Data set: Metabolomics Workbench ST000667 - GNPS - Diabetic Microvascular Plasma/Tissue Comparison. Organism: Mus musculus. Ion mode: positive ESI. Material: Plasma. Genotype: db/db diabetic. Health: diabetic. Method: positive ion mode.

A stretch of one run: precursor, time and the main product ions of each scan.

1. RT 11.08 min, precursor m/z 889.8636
589.5538/25;590.5570/56;591.5695/52;592.5723/100;601.5182/8;602.5214/16;615.5685/7;616.5712/15;618.5892/10;872.8126/33

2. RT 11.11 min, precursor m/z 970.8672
599.5012/17;601.5145/2;671.5967/3;673.6108/28;675.6286/2;885.7866/2;953.8475/10;970.8753/100

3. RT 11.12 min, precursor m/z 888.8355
565.5516/8;587.5358/8;589.5529/29;591.5670/60;593.5817/28;601.5154/13;615.5671/29;617.5831/13;871.8085/23;888.8309/100

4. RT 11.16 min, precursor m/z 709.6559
59.0637/37;195.0354/3;238.9945/2;455.0079/3;515.2880/3;691.7360/5;709.6571/100

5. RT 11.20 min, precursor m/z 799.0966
217.0169/58;411.0434/100;587.0582/6;605.0734/45;799.0980/20

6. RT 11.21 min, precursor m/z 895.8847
551.5011/10;552.5043/18;579.5333/32;580.5354/62;593.5484/17;594.5497/32;607.5627/48;608.5668/100;621.5812/22;622.5819/51

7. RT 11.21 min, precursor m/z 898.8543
579.5688/13;580.5391/11;599.5125/21;601.5084/41;607.5776/17;608.5700/16;881.7701/19;881.8277/15;895.8020/15;898.8557/100

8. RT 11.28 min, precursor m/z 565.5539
71.0879/3;116.9689/4;195.0352/18;253.2894/2;310.9994/5;329.0059/6;329.0225/2;371.0541/40;427.3282/2;565.5533/100

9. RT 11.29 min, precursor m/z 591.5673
57.0741/1;59.0665/2;111.1227/2;427.0080/1;448.9812/3;530.9799/1;531.0156/1;533.3508/16;589.6656/4;591.5666/100

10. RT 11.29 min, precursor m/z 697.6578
59.0630/49;238.9923/3;398.3882/6;425.3269/3;580.5311/3;582.5346/16;695.4206/5;697.6617/100

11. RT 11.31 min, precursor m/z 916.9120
575.5006/12;601.5156/7;615.5662/7;617.5848/36;619.5999/100;643.5996/50;899.8381/23

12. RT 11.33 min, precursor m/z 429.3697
163.1140/12;165.0933/27;195.0402/31;235.0707/17;264.9930/29;308.9562/12;311.0030/12;325.0161/12;371.0582/73;429.3674/100

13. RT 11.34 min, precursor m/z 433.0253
116.9682/29;186.9943/40;217.0211/26;221.0051/29;239.0012/100;239.0125/23;263.0513/15;268.9905/15;269.0061/15;433.0252/62

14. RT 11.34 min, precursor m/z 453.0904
217.0208/29;259.0633/100;277.0753/9;288.9483/5;393.0031/4;453.0888/24

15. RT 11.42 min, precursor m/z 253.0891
59.0630/42;116.9682/82;134.9792/5;195.0361/100;253.0886/14

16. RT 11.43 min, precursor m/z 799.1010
217.0166/51;411.0450/100;605.0734/34;799.1041/14

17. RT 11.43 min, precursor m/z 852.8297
551.5029/33;579.5352/100;593.5797/23;817.6491/10;835.8048/8

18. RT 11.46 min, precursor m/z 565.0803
195.0356/23;268.9503/5;311.0003/4;329.0089/18;371.0558/100;565.0805/15

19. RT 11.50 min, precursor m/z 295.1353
116.9683/53;134.9790/8;195.0354/91;237.0841/100

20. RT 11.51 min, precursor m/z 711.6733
59.0625/85;217.0169/28;411.0432/18;569.3057/21;649.0288/17;651.1140/11;651.2203/19;651.2941/73;694.4637/17;711.6769/100

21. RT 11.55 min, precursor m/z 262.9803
104.9933/35;116.9668/17;143.0171/4;160.9564/4;180.9786/3;195.0349/20;220.9673/4;244.9359/14;262.9820/100

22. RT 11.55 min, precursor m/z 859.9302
59.0614/57;59.0671/95;195.0383/12;695.8452/94;764.5073/74;794.5453/100;842.8281/52;842.8998/26;859.9236/43

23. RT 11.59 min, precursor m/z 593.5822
85.1021/3;99.1187/3;195.0327/11;197.2253/4;593.5884/100

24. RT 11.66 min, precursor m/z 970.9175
601.5198/13;643.5990/17;647.6219/24;671.6301/54;673.6459/100;697.6437/13;845.5404/11;905.6370/11;953.8905/61;953.9896/13

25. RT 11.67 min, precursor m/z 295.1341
116.9681/58;134.9787/7;195.0360/96;237.0839/100

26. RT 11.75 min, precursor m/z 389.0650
116.9680/31;134.9785/5;195.0355/100;371.0536/20;389.0645/8

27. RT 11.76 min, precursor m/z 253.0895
59.0629/40;116.9681/77;134.9773/7;195.0362/100;253.0894/11

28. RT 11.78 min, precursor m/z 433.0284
104.9931/12;116.9673/6;186.9948/23;217.0198/7;221.0045/6;238.9986/100;263.0557/9;268.9993/41;303.0075/14;433.0259/53

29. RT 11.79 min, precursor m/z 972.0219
59.0624/5;622.6127/15;648.6350/7;649.6366/5;846.5561/6;936.8964/5;954.8802/12;954.9914/23;955.0179/10;972.0134/100

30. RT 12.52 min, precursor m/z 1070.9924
547.4673/1;575.4986/6;601.5143/11;771.7189/14;773.7337/19;797.7323/6;825.7597/1;1053.9745/3;1054.1041/1;1070.9991/100
